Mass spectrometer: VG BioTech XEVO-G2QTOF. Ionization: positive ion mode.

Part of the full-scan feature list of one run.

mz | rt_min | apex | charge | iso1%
459.304 | 4.50 | 7.0e2 | - | -
583.217 | 4.50 | 9.4e2 | - | -
459.222 | 4.51 | 1.5e3 | 1 | 35
711.273 | 4.51 | 1.2e3 | - | -
505.135 | 4.51 | 6.8e2 | - | -
459.312 | 4.51 | 6.1e2 | - | -
567.236 | 4.51 | 5.6e2 | - | -
441.298 | 4.52 | 7.2e2 | 1 | 25
577.285 | 4.52 | 6.9e2 | - | -
591.275 | 4.52 | 8.8e2 | - | -
135.116 | 4.52 | 1.0e3 | - | -
711.265 | 4.52 | 6.7e2 | - | -
563.195 | 4.52 | 1.1e3 | - | -
739.358 | 4.52 | 1.1e3 | - | -
449.109 | 4.52 | 6.6e2 | - | -
594.308 | 4.52 | 1.7e3 | 1 | 28
578.303 | 4.53 | 6.0e2 | - | -
111.020 | 4.53 | 5.7e2 | - | -
209.153 | 4.53 | 1.3e3 | - | -
588.272 | 4.53 | 6.2e2 | 1 | 47
212.173 | 4.53 | 6.0e2 | - | -
119.085 | 4.53 | 6.0e2 | - | -
1109.536 | 4.54 | 1.1e3 | 1 | 53
588.258 | 4.54 | 7.5e2 | 1 | 44
739.354 | 4.54 | 1.3e3 | 1 | 63
567.229 | 4.54 | 6.9e2 | - | -
739.346 | 4.54 | 1.2e3 | 1 | 66
549.213 | 4.54 | 7.4e2 | - | -
754.343 | 4.55 | 6.7e2 | - | -
947.487 | 4.55 | 6.3e2 | - | -
610.310 | 4.55 | 5.9e2 | - | -
567.237 | 4.56 | 6.9e2 | - | -
811.357 | 4.56 | 6.4e2 | - | -
735.322 | 4.56 | 6.3e2 | - | -
389.125 | 4.56 | 9.2e2 | - | -
439.204 | 4.56 | 6.4e2 | - | -
625.788 | 4.56 | 5.9e2 | - | -
1162.443 | 4.56 | 5.7e2 | 1 | 78
810.344 | 4.56 | 9.2e2 | - | -
401.159 | 4.57 | 1.0e3 | - | -
1225.520 | 4.57 | 8.7e2 | - | -
294.633 | 4.57 | 8.1e2 | 2 | 34
1144.540 | 4.57 | 6.4e2 | - | -
425.309 | 4.57 | 6.2e2 | - | -
185.082 | 4.57 | 6.6e2 | - | -
407.295 | 4.57 | 6.4e2 | - | -
211.173 | 4.57 | 6.3e2 | - | -
1224.509 | 4.57 | 1.7e3 | - | -
584.227 | 4.57 | 1.2e3 | - | -
739.355 | 4.57 | 7.2e2 | - | -
1226.514 | 4.57 | 6.1e2 | 1 | 47
339.109 | 4.57 | 1.0e3 | - | -
549.202 | 4.58 | 6.0e2 | 1 | 33
1225.490 | 4.58 | 6.5e2 | 1 | 50
439.196 | 4.58 | 1.0e3 | - | -
810.356 | 4.58 | 8.9e2 | 1 | 52
167.070 | 4.58 | 1.7e3 | - | -
549.214 | 4.58 | 1.5e3 | - | -
567.236 | 4.58 | 7.6e2 | - | -
1228.541 | 4.59 | 5.8e2 | - | -
1208.513 | 4.59 | 1.4e3 | - | -
1210.526 | 4.59 | 7.5e2 | 1 | 74
1220.545 | 4.60 | 1.1e3 | 1 | 83
278.134 | 4.60 | 8.2e2 | 2 | 27
1220.019 | 4.60 | 6.0e2 | 1 | 108
547.201 | 4.60 | 1.3e3 | - | -
810.347 | 4.60 | 6.1e2 | - | -
1222.059 | 4.60 | 5.7e2 | - | -
1209.520 | 4.60 | 1.1e3 | - | -
1213.011 | 4.60 | 8.7e2 | - | -
1210.502 | 4.60 | 5.8e2 | - | -
1208.531 | 4.60 | 8.3e2 | - | -
125.059 | 4.60 | 6.8e2 | - | -
1219.570 | 4.60 | 6.2e2 | - | -
1176.433 | 4.60 | 6.0e2 | - | -
278.124 | 4.61 | 8.0e2 | - | -
269.123 | 4.61 | 5.7e2 | - | -
1218.598 | 4.61 | 9.2e2 | 1 | 71
755.343 | 4.61 | 6.9e2 | - | -
217.122 | 4.61 | 5.8e2 | - | -
1212.041 | 4.61 | 1.5e3 | - | -
616.782 | 4.61 | 1.2e3 | - | -
272.641 | 4.61 | 9.3e2 | - | -
1203.557 | 4.61 | 6.4e2 | - | -
617.295 | 4.61 | 6.3e2 | - | -
415.227 | 4.61 | 5.9e2 | - | -
424.202 | 4.61 | 1.6e3 | 1 | 26
1204.042 | 4.61 | 1.0e3 | - | -
1176.471 | 4.61 | 1.0e3 | - | -
433.235 | 4.61 | 8.1e2 | - | -
265.161 | 4.61 | 7.8e2 | - | -
609.229 | 4.61 | 7.4e2 | - | -
1128.570 | 4.61 | 6.6e2 | - | -
448.217 | 4.61 | 6.0e2 | - | -
594.285 | 4.62 | 1.3e3 | - | -
287.143 | 4.62 | 1.1e3 | - | -
1205.027 | 4.62 | 7.7e2 | - | -
755.318 | 4.62 | 6.3e2 | 1 | 43
451.256 | 4.62 | 5.7e2 | - | -
574.279 | 4.62 | 1.3e3 | - | -
640.296 | 4.62 | 8.2e2 | - | -
217.119 | 4.62 | 5.6e2 | - | -
1204.553 | 4.62 | 1.2e3 | - | -
616.794 | 4.62 | 8.1e2 | - | -
755.350 | 4.62 | 6.0e2 | - | -
283.169 | 4.62 | 1.2e3 | - | -
956.425 | 4.62 | 5.6e2 | - | -
641.288 | 4.62 | 7.1e2 | - | -
994.015 | 4.62 | 5.9e2 | - | -
1205.047 | 4.63 | 7.9e2 | - | -
1128.549 | 4.63 | 7.9e2 | - | -
616.787 | 4.63 | 5.6e2 | - | -
992.426 | 4.63 | 5.7e2 | 1 | 76
640.281 | 4.63 | 1.9e3 | - | -
287.140 | 4.63 | 1.2e3 | - | -
278.136 | 4.63 | 6.7e2 | - | -
269.127 | 4.63 | 5.6e2 | - | -
424.200 | 4.63 | 1.0e3 | - | -
992.449 | 4.63 | 7.8e2 | 1 | 55
217.122 | 4.63 | 6.1e2 | - | -
549.218 | 4.63 | 5.7e2 | - | -
451.248 | 4.63 | 5.7e2 | - | -
125.096 | 4.64 | 7.0e2 | - | -
423.251 | 4.64 | 5.7e2 | - | -
1089.519 | 4.64 | 5.9e2 | 2 | 98
534.809 | 4.64 | 1.4e3 | 2 | 68
1082.509 | 4.64 | 1.7e3 | 1 | 56
577.303 | 4.64 | 1.1e3 | - | -
810.354 | 4.64 | 5.6e2 | - | -
277.637 | 4.65 | 1.2e3 | - | -
467.247 | 4.65 | 6.8e2 | - | -
623.388 | 4.65 | 1.9e3 | - | -
271.207 | 4.65 | 6.0e2 | - | -
569.358 | 4.65 | 5.8e2 | - | -
1230.656 | 4.65 | 9.1e2 | 1 | 72
949.492 | 4.65 | 8.9e2 | - | -
574.277 | 4.65 | 1.2e3 | - | -
569.344 | 4.65 | 1.0e3 | - | -
485.253 | 4.65 | 6.5e2 | - | -
1245.745 | 4.65 | 6.4e2 | - | -
767.421 | 4.66 | 1.9e3 | 1 | 36
606.376 | 4.66 | 1.5e3 | - | -
389.283 | 4.66 | 1.3e3 | 1 | 38
577.312 | 4.66 | 8.7e2 | - | -
770.342 | 4.66 | 7.9e2 | - | -
158.960 | 4.66 | 6.7e2 | - | -
325.113 | 4.66 | 1.1e3 | - | -
1064.463 | 4.66 | 1.0e3 | - | -
624.397 | 4.66 | 6.7e2 | 1 | 39
929.479 | 4.66 | 7.3e2 | - | -
554.255 | 4.66 | 6.1e2 | - | -
587.360 | 4.66 | 1.9e3 | - | -
595.313 | 4.66 | 1.6e3 | 1 | 24
949.474 | 4.66 | 6.5e2 | - | -
461.325 | 4.66 | 6.8e2 | - | -
576.312 | 4.67 | 1.3e3 | 1 | 34
389.292 | 4.67 | 7.6e2 | - | -
459.315 | 4.67 | 1.2e3 | - | -
389.283 | 4.67 | 1.0e3 | - | -
312.240 | 4.67 | 7.1e2 | - | -
769.298 | 4.67 | 1.0e3 | - | -
929.440 | 4.67 | 7.6e2 | - | -
588.365 | 4.67 | 6.2e2 | - | -
739.352 | 4.67 | 1.6e3 | - | -
767.428 | 4.67 | 1.5e3 | - | -
309.224 | 4.67 | 1.3e3 | 1 | 35
330.246 | 4.67 | 7.4e2 | - | -
621.372 | 4.67 | 6.5e2 | 1 | 55
328.235 | 4.68 | 1.0e3 | - | -
345.229 | 4.68 | 1.0e3 | - | -
767.392 | 4.68 | 6.6e2 | - | -
594.292 | 4.68 | 1.3e3 | - | -
770.325 | 4.68 | 1.2e3 | - | -
783.415 | 4.68 | 1.1e3 | - | -
299.240 | 4.68 | 1.0e3 | - | -
786.461 | 4.68 | 1.0e3 | - | -
461.241 | 4.68 | 9.2e2 | - | -
444.322 | 4.68 | 8.9e2 | - | -
621.365 | 4.68 | 8.8e2 | 1 | 41
502.255 | 4.68 | 7.6e2 | - | -
483.238 | 4.68 | 6.6e2 | - | -
193.159 | 4.68 | 6.3e2 | - | -
603.352 | 4.68 | 1.6e3 | 1 | 29
426.304 | 4.68 | 1.2e3 | - | -
453.263 | 4.68 | 7.9e2 | - | -
285.186 | 4.68 | 7.2e2 | - | -
143.069 | 4.68 | 5.8e2 | - | -
339.109 | 4.68 | 1.0e3 | - | -
606.280 | 4.68 | 8.7e2 | - | -
783.392 | 4.68 | 6.3e2 | - | -
444.332 | 4.68 | 6.0e2 | - | -
534.227 | 4.71 | 7.9e2 | - | -
333.150 | 4.71 | 6.3e2 | - | -
740.323 | 4.71 | 1.6e3 | - | -
735.313 | 4.71 | 1.2e3 | - | -
123.079 | 4.71 | 6.9e2 | - | -
339.098 | 4.71 | 5.6e2 | - | -
351.157 | 4.71 | 1.2e3 | - | -
435.251 | 4.71 | 8.5e2 | - | -
328.154 | 4.71 | 5.8e2 | - | -
350.153 | 4.71 | 1.4e3 | - | -
567.220 | 4.71 | 1.3e3 | - | -
207.066 | 4.71 | 6.7e2 | - | -
785.444 | 4.71 | 6.6e2 | - | -
351.165 | 4.71 | 6.1e2 | - | -
407.261 | 4.71 | 1.7e3 | - | -
756.349 | 4.71 | 8.0e2 | - | -
309.214 | 4.71 | 6.8e2 | - | -
320.159 | 4.71 | 6.5e2 | - | -
770.321 | 4.71 | 6.3e2 | - | -
756.320 | 4.71 | 7.6e2 | - | -
405.278 | 4.72 | 1.0e3 | - | -
365.145 | 4.72 | 9.1e2 | - | -
125.096 | 4.72 | 1.0e3 | - | -
350.654 | 4.72 | 7.2e2 | - | -
568.232 | 4.72 | 6.8e2 | - | -
342.651 | 4.72 | 1.1e3 | - | -
533.213 | 4.72 | 9.4e2 | - | -
328.158 | 4.72 | 7.2e2 | - | -
407.255 | 4.72 | 7.8e2 | - | -
170.086 | 4.72 | 6.6e2 | - | -
497.172 | 4.72 | 6.5e2 | - | -
333.145 | 4.72 | 5.8e2 | - | -
756.334 | 4.73 | 1.5e3 | 1 | 29
549.222 | 4.73 | 7.1e2 | - | -
207.064 | 4.73 | 6.7e2 | - | -
123.082 | 4.73 | 6.5e2 | - | -
1193.525 | 4.73 | 8.1e2 | 1 | 72
553.249 | 4.73 | 6.3e2 | - | -
735.309 | 4.73 | 1.2e3 | - | -
641.283 | 4.73 | 1.1e3 | - | -
503.270 | 4.73 | 8.9e2 | 1 | 25
769.312 | 4.73 | 7.7e2 | - | -
569.238 | 4.73 | 7.6e2 | - | -
1064.496 | 4.73 | 6.8e2 | - | -
735.335 | 4.73 | 5.8e2 | - | -
337.164 | 4.73 | 9.8e2 | - | -
479.191 | 4.73 | 6.4e2 | - | -
568.239 | 4.74 | 8.5e2 | - | -
1209.541 | 4.74 | 7.4e2 | 1 | 88
441.211 | 4.74 | 7.1e2 | - | -
951.364 | 4.74 | 6.3e2 | - | -
123.079 | 4.74 | 6.1e2 | - | -
497.176 | 4.74 | 6.3e2 | - | -
496.164 | 4.74 | 1.7e3 | - | -
149.131 | 4.74 | 7.4e2 | 1 | 20
231.053 | 4.75 | 5.6e2 | - | -
913.418 | 4.75 | 8.5e2 | - | -
173.132 | 4.75 | 8.2e2 | - | -
487.273 | 4.75 | 1.1e3 | - | -
231.048 | 4.75 | 6.0e2 | - | -
1152.568 | 4.75 | 1.7e3 | - | -
441.202 | 4.75 | 9.9e2 | - | -
487.257 | 4.75 | 8.7e2 | - | -
137.095 | 4.76 | 1.7e3 | - | -
459.216 | 4.76 | 1.3e3 | 1 | 31
601.231 | 4.76 | 8.3e2 | - | -
625.296 | 4.76 | 5.6e2 | - | -
809.422 | 4.76 | 7.5e2 | 1 | 59
765.369 | 4.76 | 6.5e2 | - | -
451.251 | 4.76 | 6.2e2 | - | -
783.377 | 4.76 | 1.4e3 | 1 | 39
827.441 | 4.76 | 1.2e3 | - | -
489.280 | 4.76 | 1.0e3 | - | -
605.366 | 4.76 | 8.3e2 | 1 | 38
756.342 | 4.76 | 5.6e2 | - | -
311.237 | 4.76 | 1.0e3 | - | -
723.359 | 4.76 | 6.0e2 | 1 | 52
783.362 | 4.77 | 8.0e2 | 1 | 44
127.038 | 4.77 | 1.2e3 | - | -
625.284 | 4.77 | 1.1e3 | 1 | 49
569.234 | 4.77 | 1.1e3 | 1 | 54
367.123 | 4.77 | 1.0e3 | - | -
605.375 | 4.77 | 9.4e2 | - | -
972.488 | 4.77 | 6.9e2 | - | -
339.107 | 4.77 | 1.4e3 | - | -
187.059 | 4.77 | 1.3e3 | - | -
151.074 | 4.77 | 9.5e2 | - | -
592.314 | 4.77 | 9.1e2 | - | -
265.159 | 4.77 | 8.1e2 | - | -
471.275 | 4.77 | 1.7e3 | 1 | 30
205.070 | 4.77 | 1.5e3 | - | -
605.361 | 4.77 | 8.4e2 | - | -
1225.603 | 4.77 | 1.0e3 | - | -
785.420 | 4.78 | 8.0e2 | - | -
426.308 | 4.78 | 1.0e3 | - | -
971.489 | 4.78 | 9.5e2 | - | -
489.293 | 4.78 | 5.9e2 | - | -
443.312 | 4.78 | 1.7e3 | 1 | 30
187.096 | 4.78 | 9.2e2 | - | -
569.242 | 4.78 | 1.6e3 | - | -
1227.612 | 4.78 | 7.1e2 | 1 | 48
211.166 | 4.78 | 5.8e2 | - | -
453.262 | 4.78 | 1.6e3 | - | -
591.275 | 4.78 | 9.0e2 | - | -
435.254 | 4.79 | 7.2e2 | - | -
339.107 | 4.79 | 1.7e3 | 1 | 20
572.266 | 4.79 | 1.6e3 | 1 | 21
123.116 | 4.79 | 8.0e2 | - | -
195.064 | 4.79 | 6.6e2 | - | -
253.195 | 4.79 | 5.8e2 | - | -
625.270 | 4.79 | 5.6e2 | - | -
442.294 | 4.79 | 8.9e2 | - | -
170.089 | 4.79 | 6.4e2 | - | -
255.212 | 4.79 | 6.7e2 | - | -
271.205 | 4.79 | 5.8e2 | - | -
1226.641 | 4.79 | 1.1e3 | - | -
607.287 | 4.79 | 6.9e2 | - | -
179.105 | 4.80 | 9.2e2 | - | -
621.354 | 4.80 | 1.1e3 | - | -
406.285 | 4.80 | 1.1e3 | - | -
283.167 | 4.80 | 7.5e2 | - | -
613.304 | 4.80 | 5.6e2 | - | -
395.332 | 4.80 | 8.6e2 | - | -
593.294 | 4.80 | 1.1e3 | - | -
461.235 | 4.80 | 7.8e2 | - | -
570.247 | 4.80 | 7.7e2 | - | -
422.236 | 4.80 | 7.6e2 | - | -
379.333 | 4.80 | 6.2e2 | - | -
197.117 | 4.81 | 1.6e3 | - | -
639.375 | 4.81 | 7.4e2 | - | -
754.331 | 4.81 | 7.2e2 | - | -
269.189 | 4.81 | 6.6e2 | - | -
404.188 | 4.81 | 1.0e3 | - | -
807.421 | 4.81 | 5.8e2 | - | -
1151.562 | 4.81 | 6.2e2 | - | -
424.292 | 4.81 | 1.5e3 | - | -
440.188 | 4.81 | 1.1e3 | - | -
151.111 | 4.81 | 8.0e2 | - | -
988.497 | 4.81 | 5.8e2 | 1 | 74
420.174 | 4.81 | 6.1e2 | - | -
563.244 | 4.82 | 8.6e2 | - | -
753.334 | 4.82 | 1.1e3 | - | -
122.027 | 4.82 | 8.0e2 | - | -
123.080 | 4.82 | 7.3e2 | - | -
570.254 | 4.82 | 6.6e2 | 1 | 39
1000.459 | 4.82 | 6.5e2 | - | -
247.170 | 4.82 | 5.7e2 | - | -
487.273 | 4.82 | 5.8e2 | - | -
969.480 | 4.82 | 5.6e2 | - | -
987.479 | 4.82 | 1.3e3 | 1 | 50
612.295 | 4.82 | 8.5e2 | - | -
545.240 | 4.83 | 5.7e2 | - | -
626.290 | 4.83 | 1.8e3 | - | -
726.304 | 4.83 | 6.2e2 | - | -
565.215 | 4.83 | 6.0e2 | - | -
299.234 | 4.83 | 5.7e2 | - | -
125.095 | 4.83 | 8.6e2 | - | -
460.322 | 4.83 | 7.1e2 | - | -
173.132 | 4.83 | 5.8e2 | - | -
1080.485 | 4.83 | 8.7e2 | - | -
569.243 | 4.83 | 7.3e2 | - | -
739.356 | 4.83 | 6.1e2 | - | -
725.302 | 4.83 | 1.5e3 | - | -
495.153 | 4.83 | 1.0e3 | - | -
588.266 | 4.83 | 9.0e2 | - | -
627.294 | 4.83 | 6.0e2 | - | -
574.285 | 4.83 | 1.7e3 | 1 | 32
563.246 | 4.83 | 1.1e3 | - | -
725.334 | 4.83 | 6.1e2 | - | -
725.292 | 4.84 | 9.3e2 | - | -
621.347 | 4.84 | 6.2e2 | - | -
192.146 | 4.84 | 1.7e3 | - | -
549.214 | 4.84 | 6.8e2 | 1 | 43
460.304 | 4.84 | 5.7e2 | - | -
424.294 | 4.84 | 1.0e3 | - | -
611.321 | 4.84 | 9.8e2 | - | -
406.281 | 4.84 | 7.2e2 | - | -
788.315 | 4.84 | 7.1e2 | - | -
604.358 | 4.85 | 1.3e3 | - | -
622.362 | 4.85 | 6.2e2 | - | -
740.343 | 4.85 | 6.2e2 | 1 | 64
137.095 | 4.85 | 7.8e2 | - | -
625.310 | 4.85 | 5.8e2 | - | -
585.343 | 4.85 | 9.3e2 | - | -
457.293 | 4.85 | 7.2e2 | 1 | 36
423.190 | 4.85 | 5.7e2 | - | -
739.344 | 4.85 | 1.8e3 | 1 | 39
621.367 | 4.85 | 1.6e3 | - | -
345.242 | 4.85 | 1.5e3 | 1 | 35
787.309 | 4.85 | 1.6e3 | - | -
1082.497 | 4.85 | 8.3e2 | - | -
1066.515 | 4.85 | 6.8e2 | - | -
458.210 | 4.86 | 1.5e3 | - | -
309.220 | 4.86 | 1.2e3 | - | -
1066.497 | 4.86 | 9.6e2 | 1 | 49
328.235 | 4.86 | 8.1e2 | - | -
1082.471 | 4.86 | 7.1e2 | - | -
621.362 | 4.86 | 1.7e3 | - | -
440.204 | 4.86 | 1.3e3 | - | -
611.306 | 4.86 | 1.2e3 | 1 | 38
551.226 | 4.86 | 7.0e2 | - | -
498.185 | 4.86 | 1.1e3 | - | -
136.123 | 4.86 | 6.5e2 | - | -
739.365 | 4.86 | 9.8e2 | - | -
499.178 | 4.86 | 6.6e2 | - | -
915.438 | 4.86 | 6.2e2 | - | -
551.239 | 4.86 | 6.8e2 | 1 | 41
1069.505 | 4.87 | 1.3e3 | - | -
498.174 | 4.87 | 8.4e2 | - | -
